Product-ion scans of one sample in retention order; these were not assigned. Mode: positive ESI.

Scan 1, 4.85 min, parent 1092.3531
m/z        I
336.003    17
345.016    7
374.055    4
392.065    100
393.068    11
448.128    92
449.131    11

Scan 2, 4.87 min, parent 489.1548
m/z        I
278.982    3
334.995    4
336.003    20
345.016    10
350.055    4
374.055    6
391.057    3
392.065    100
393.068    12
448.128    77
449.131    11

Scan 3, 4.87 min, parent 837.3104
m/z        I
336.003    15
345.015    6
374.055    5
392.065    100
393.068    12
448.127    100
449.130    15

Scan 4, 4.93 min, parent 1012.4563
m/z        I
336.004    9
358.122    8
388.083    38
389.090    31
392.065    56
402.098    12
408.174    11
413.076    14
426.184    16
438.183    26
448.128    47
458.162    60
526.225    12
605.278    19
607.294    14
617.277    9
623.288    8
635.288    100
636.292    26
653.299    94
654.302    20
694.326    12

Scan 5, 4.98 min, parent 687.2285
m/z        I
212.971    59
226.951    23
230.982    80
253.998    18
254.981    13
270.042    16
287.044    31
287.163    11
288.052    20
310.060    13
311.044    76
312.051    26
313.060    14
325.060    31
337.060    36
429.098    15
442.106    13
554.182    100
555.187    31
571.184    13
626.202    15
687.231    98

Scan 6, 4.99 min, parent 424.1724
m/z        I
265.190    12
323.124    16
383.145    100
384.148    14

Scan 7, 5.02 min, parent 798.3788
m/z        I
210.037    3
383.145    5
394.198    15
438.224    100
439.227    16

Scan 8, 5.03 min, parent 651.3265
m/z        I
95.047     6
105.068    6
125.021    5
147.114    8
202.086    7
220.096    6
272.080    11
273.148    6
410.230    3
454.224    6
510.247    39
511.251    7
538.242    100
539.246    18
651.325    58

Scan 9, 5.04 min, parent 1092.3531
m/z        I
336.003    17
345.016    7
374.055    5
392.065    100
393.068    10
448.128    98
449.131    11

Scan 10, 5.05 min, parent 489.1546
m/z        I
278.982    3
334.995    3
336.003    20
345.016    9
350.055    4
374.055    6
392.065    100
393.068    11
448.128    80
449.131    11

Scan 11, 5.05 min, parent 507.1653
m/z        I
81.070     3
152.070    12
319.164    7
336.003    18
345.016    10
374.055    5
391.057    4
392.065    100
393.068    14
448.128    82
449.131    12

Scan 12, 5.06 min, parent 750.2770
m/z        I
336.003    13
345.016    5
374.055    4
376.174    7
392.065    90
393.068    10
448.128    100
449.131    14
553.175    7

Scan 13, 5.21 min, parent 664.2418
m/z        I
265.158    3
280.182    4
293.153    4
308.176    5
328.013    5
344.992    3
401.055    6
411.062    7
412.068    3
413.078    19
531.194    9
546.218    5
547.204    4
559.188    9
563.195    4
574.211    100
575.214    23
602.206    12
603.209    3
664.242    20

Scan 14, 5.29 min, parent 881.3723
m/z        I
314.187    7
326.055    8
336.003    13
345.016    5
392.065    95
393.068    12
448.128    88
449.131    13
521.226    6
535.187    9
549.208    11
563.218    7
577.234    10
578.242    11
593.194    11
607.208    6
622.231    100
623.234    22
640.242    11
666.258    5
684.268    23
685.271    5

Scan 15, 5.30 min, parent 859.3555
m/z        I
287.163    4
526.187    4
540.167    3
554.182    21
555.189    100
556.192    19
662.251    6

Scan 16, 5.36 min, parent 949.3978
m/z        I
165.054    15
287.163    89
288.167    9
336.004    7
392.065    70
393.067    7
448.128    92
449.131    12
554.183    15
555.189    100
556.193    16

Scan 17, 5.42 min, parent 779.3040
m/z        I
336.003    12
345.016    5
374.055    4
392.065    82
393.068    7
448.128    100
449.131    8

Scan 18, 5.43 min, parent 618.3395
m/z        I
133.101    4
135.117    3
139.039    5
165.054    29
205.085    4
231.101    5
232.109    4
255.137    3
287.163    100
288.161    23
314.174    6
332.185    9
343.150    4
420.177    6
421.180    4
590.345    4
600.332    3
618.345    10

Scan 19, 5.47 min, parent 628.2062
m/z        I
287.163    3
314.174    7
323.125    40
324.128    10
348.076    3
375.061    5
432.121    3
496.201    12
509.174    3
524.196    19
525.199    3
538.173    5
551.186    5
552.193    8
581.196    5
582.201    100
583.206    20

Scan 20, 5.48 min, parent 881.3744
m/z        I
314.187    5
326.055    6
336.003    15
345.016    6
392.065    100
393.068    30
448.128    83
449.131    28
535.189    8
549.209    8
577.234    8
578.241    8
593.192    8
604.220    6
607.209    5
622.231    67
623.234    15
639.229    12
640.238    13
666.258    12
683.256    5
684.267    19

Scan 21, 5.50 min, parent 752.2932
m/z        I
336.003    4
392.065    25
393.068    3
448.128    24
449.131    4
526.188    4
554.182    17
555.189    100
556.192    20

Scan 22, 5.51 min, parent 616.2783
m/z        I
362.104    4
363.112    3
419.175    100
420.178    11

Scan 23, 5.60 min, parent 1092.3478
m/z        I
336.003    17
345.016    7
374.055    4
392.065    97
393.068    9
448.127    100
449.130    11

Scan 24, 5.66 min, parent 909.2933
m/z        I
292.023    6
341.135    3
369.075    16
413.064    5
548.169    40
549.172    7
562.112    3
591.155    4
592.158    100
593.161    19
625.220    10
669.210    22
670.213    5
713.197    4
865.306    4
909.296    74

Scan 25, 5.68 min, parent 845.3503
m/z        I
199.148    3
336.003    13
345.016    5
350.055    3
374.055    4
392.065    95
393.068    11
394.043    4
448.128    100
449.131    13
528.190    6
604.221    27
605.225    6

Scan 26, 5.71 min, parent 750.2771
m/z        I
336.003    12
345.016    5
374.055    4
392.065    87
393.068    9
448.128    100
449.131    15

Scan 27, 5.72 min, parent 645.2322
m/z        I
325.140    12
326.144    12
336.003    16
345.016    7
374.055    5
392.065    95
393.068    9
448.128    100
449.131    14

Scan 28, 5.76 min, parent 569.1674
m/z        I
198.112    7
244.997    6
270.042    14
288.052    14
301.060    6
319.153    8
349.060    13
376.046    17
391.070    6
405.086    9
467.175    6
482.164    11
496.178    36
497.184    17
510.156    19
524.172    42
525.180    100
526.185    32
528.191    28
537.207    6
565.199    7
569.168    61

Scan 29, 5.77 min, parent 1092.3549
m/z        I
336.003    16
345.015    6
374.055    4
392.065    95
393.068    9
448.127    100
449.130    12

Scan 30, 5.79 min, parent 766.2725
m/z        I
336.003    12
345.015    4
374.055    4
392.065    85
393.068    8
448.128    100
449.131    14
525.180    8
569.169    14
570.172    3

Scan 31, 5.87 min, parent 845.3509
m/z        I
336.003    11
345.016    4
374.054    3
392.065    84
393.068    10
412.092    3
448.128    100
449.131    12
604.221    5

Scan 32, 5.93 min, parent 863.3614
m/z        I
336.003    15
345.016    5
374.055    4
392.065    99
393.068    25
394.072    3
448.128    100
449.131    32
450.134    5
476.122    4
535.190    5
550.212    3
565.210    4
604.221    4
622.231    11
666.258    7

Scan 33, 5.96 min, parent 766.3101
m/z        I
165.054    5
287.163    13
336.003    12
345.016    4
374.055    3
392.065    84
393.068    11
448.128    100
449.131    16

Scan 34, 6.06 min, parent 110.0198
m/z        I
67.054     13
77.999     9
81.070     5
82.065     5
87.004     100
96.009     12
99.013     4
110.020    15

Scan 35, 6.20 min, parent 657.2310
m/z        I
336.003    13
345.015    5
374.055    4
392.065    94
393.068    9
448.128    100
449.131    12
460.128    5
657.229    4

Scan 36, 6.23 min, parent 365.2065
m/z        I
153.091    4
168.101    20
198.112    94
199.115    6
325.140    100

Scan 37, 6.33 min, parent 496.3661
m/z        I
86.096     8
125.000    3
153.091    5
184.073    100
198.112    74
199.115    4
286.179    20
287.183    10
453.274    6
454.277    6

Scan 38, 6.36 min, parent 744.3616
m/z        I
287.164    5
308.293    4
332.143    11
336.003    12
345.015    4
369.167    4
374.055    3
392.066    89
393.069    10
399.176    4
411.213    8
448.128    100
449.131    14
529.247    5

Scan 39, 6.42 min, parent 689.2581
m/z        I
149.132    3
336.003    17
345.015    6
348.003    14
350.018    8
374.055    4
376.071    3
392.065    100
393.068    11
404.065    24
405.072    14
406.081    11
431.089    4
436.092    17
445.104    3
448.128    96
449.131    11
460.128    17
461.135    11
462.142    5
492.154    64
493.157    10

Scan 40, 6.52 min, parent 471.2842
m/z        I
304.190    100
305.193    11
316.190    10
471.284    11

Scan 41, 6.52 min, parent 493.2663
m/z        I
135.080    3
178.083    40
326.172    81
327.175    9
367.189    15
392.182    5
393.166    34
452.240    3
493.266    100

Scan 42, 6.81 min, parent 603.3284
m/z        I
299.161    4
327.156    85
328.159    8
603.328    100

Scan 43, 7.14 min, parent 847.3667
m/z        I
145.101    7
175.148    10
201.163    23
229.195    10
336.003    16
345.016    7
350.055    6
391.056    10
392.065    100
393.068    11
406.081    7
409.132    7
432.096    26
443.087    6
448.128    91
449.133    22
476.123    44
477.126    8
487.114    7
489.154    8
606.237    21
650.262    12

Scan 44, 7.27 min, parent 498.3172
m/z        I
150.065    3
220.094    100
221.097    6
247.094    4
301.213    6
371.218    7
438.219    3
457.170    3

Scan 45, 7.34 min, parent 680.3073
m/z        I
147.119    7
270.042    8
288.052    9
336.076    9
364.071    16
391.053    7
412.156    35
421.141    14
438.143    25
440.188    14
442.203    8
447.118    10
448.126    10
453.183    7
463.151    7
465.131    100
466.133    12
483.205    10
609.260    81
610.263    17
637.291    25
680.304    39

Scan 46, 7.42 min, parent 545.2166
m/z        I
133.101    3
139.039    5
165.054    29
205.085    3
231.101    4
232.109    4
271.059    97
272.063    8
275.164    5
287.163    100
288.167    10

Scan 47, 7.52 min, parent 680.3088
m/z        I
147.117    8
270.041    9
288.052    10
336.076    11
364.071    16
412.156    39
421.141    14
438.143    28
440.188    12
442.203    9
447.117    8
448.127    12
465.131    100
466.134    14
483.205    11
485.222    9
609.260    94
610.263    22
637.292    26
638.295    7
662.298    8
680.308    48

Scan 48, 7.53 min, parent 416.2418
m/z        I
58.065     48
81.070     32
102.055    39
105.070    30
120.065    40
152.034    42
157.101    32
159.116    100
161.132    33
173.132    54
188.055    97
199.147    55
200.091    88
201.163    32
213.163    33
227.179    31
229.194    46
271.205    45
370.236    45
398.228    54
398.267    76
416.239    59

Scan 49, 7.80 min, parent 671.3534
m/z        I
325.140    28
326.143    4
531.307    100
532.310    20
671.353    76

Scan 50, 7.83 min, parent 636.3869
m/z        I
139.039    3
165.054    20
287.163    100
288.167    11
561.319    3

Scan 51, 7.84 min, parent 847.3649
m/z        I
175.148    5
201.163    6
336.003    15
345.016    5
350.055    4
374.055    4
392.065    100
393.068    11
432.096    12
443.088    3
448.128    97
449.132    16
476.123    21
477.126    3
487.114    3
606.237    7
650.263    5

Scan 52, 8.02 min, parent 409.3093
m/z        I
57.070     10
69.070     46
71.049     6
81.070     15
83.085     17
89.060     5
95.085     10
107.085    9
109.101    6
123.117    6
125.132    6
145.101    5
171.080    11
173.096    30
187.111    8
195.121    5
265.158    7
267.174    14
268.181    11
285.185    7
391.299    11
409.305    100

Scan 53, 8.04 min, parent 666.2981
m/z        I
147.117    9
189.127    7
322.060    8
350.055    11
377.041    7
398.140    17
407.125    13
412.157    23
424.128    27
425.129    10
428.188    7
433.103    10
434.112    10
440.189    7
451.115    100
452.118    12
469.149    20
595.245    86
596.248    20
623.277    27
648.284    7
666.292    44

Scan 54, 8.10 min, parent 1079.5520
m/z        I
336.075    6
364.071    8
412.156    31
421.141    10
438.143    18
440.188    10
442.203    8
447.119    6
448.127    7
453.184    6
465.131    74
466.134    8
483.206    10
485.221    6
609.260    96
610.263    19
637.292    29
662.299    10
680.309    100
681.312    22
708.304    6
882.446    6

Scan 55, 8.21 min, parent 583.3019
m/z        I
318.169    2
523.281    50
524.284    9
583.301    100

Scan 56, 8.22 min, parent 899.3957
m/z        I
236.089    8
364.071    9
412.156    34
421.141    11
438.143    20
440.189    11
442.203    8
447.117    6
448.128    9
458.163    8
465.131    80
466.134    10
483.205    7
485.222    6
609.260    100
610.263    20
637.291    27
638.295    6
680.309    88
681.311    19
702.292    7
899.393    18

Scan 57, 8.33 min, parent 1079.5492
m/z        I
184.073    7
364.071    9
412.156    34
421.140    11
438.143    19
440.188    11
442.202    8
448.126    8
453.183    6
463.148    6
465.130    86
466.134    10
483.205    9
484.212    7
485.222    6
609.259    100
610.263    17
637.292    28
662.298    8
680.309    90
681.313    22
882.445    8

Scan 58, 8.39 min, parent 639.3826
m/z        I
341.135    100
342.138    11
567.271    6
639.385    86

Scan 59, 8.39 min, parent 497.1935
m/z        I
198.112    3
219.067    14
222.005    6
240.016    24
256.011    5
263.032    7
266.031    6
284.042    30
300.037    7
307.058    12
412.141    28
413.144    4
428.137    3
430.151    11
446.146    24
453.167    6
456.167    100
457.170    14
469.162    11
474.177    66
475.181    9
497.194    69

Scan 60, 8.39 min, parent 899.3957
m/z        I
147.117    7
236.089    7
336.076    7
364.071    12
412.156    39
421.141    13
438.143    23
440.188    13
442.203    10
447.117    7
448.127    8
465.131    96
466.133    14
483.206    8
485.222    7
609.260    100
610.263    23
637.291    29
638.294    7
680.309    84
681.312    21
899.395    14

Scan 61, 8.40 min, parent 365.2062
m/z        I
81.070     4
153.091    5
168.102    20
181.086    3
198.112    100
199.115    6
284.164    5
296.164    10
297.167    3
308.164    4
322.179    6
325.140    82

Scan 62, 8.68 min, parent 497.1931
m/z        I
217.085    13
219.067    12
222.006    6
240.016    21
256.010    4
258.026    3
263.032    7
266.030    5
284.042    28
300.037    8
307.058    11
412.140    27
413.145    3
430.150    10
446.146    21
453.167    7
456.167    100
457.170    15
469.161    11
474.177    69
475.181    9
497.193    72

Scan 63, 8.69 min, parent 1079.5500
m/z        I
184.073    12
364.071    8
412.156    31
421.141    9
438.143    20
440.187    11
442.202    7
448.128    7
453.185    7
465.130    79
466.134    10
483.205    10
484.213    7
609.260    99
610.262    19
637.292    27
638.294    6
662.299    9
680.309    100
681.313    24
708.305    6
882.445    7

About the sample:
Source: Alternaria
MS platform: Q Exactive
Preparation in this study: 3 weeks solid Cheerios culture, ethyl acetate extraction, resuspended in 9:1 methanol-water with sulfadimethoxine; Vanquish C18 (Kinetex) reverse phase, Q Exactive Plus, positive ESI.
Sample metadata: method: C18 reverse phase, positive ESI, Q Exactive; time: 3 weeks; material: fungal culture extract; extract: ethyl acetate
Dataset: Chemical and Genetic Fungal Diversity
MassIVE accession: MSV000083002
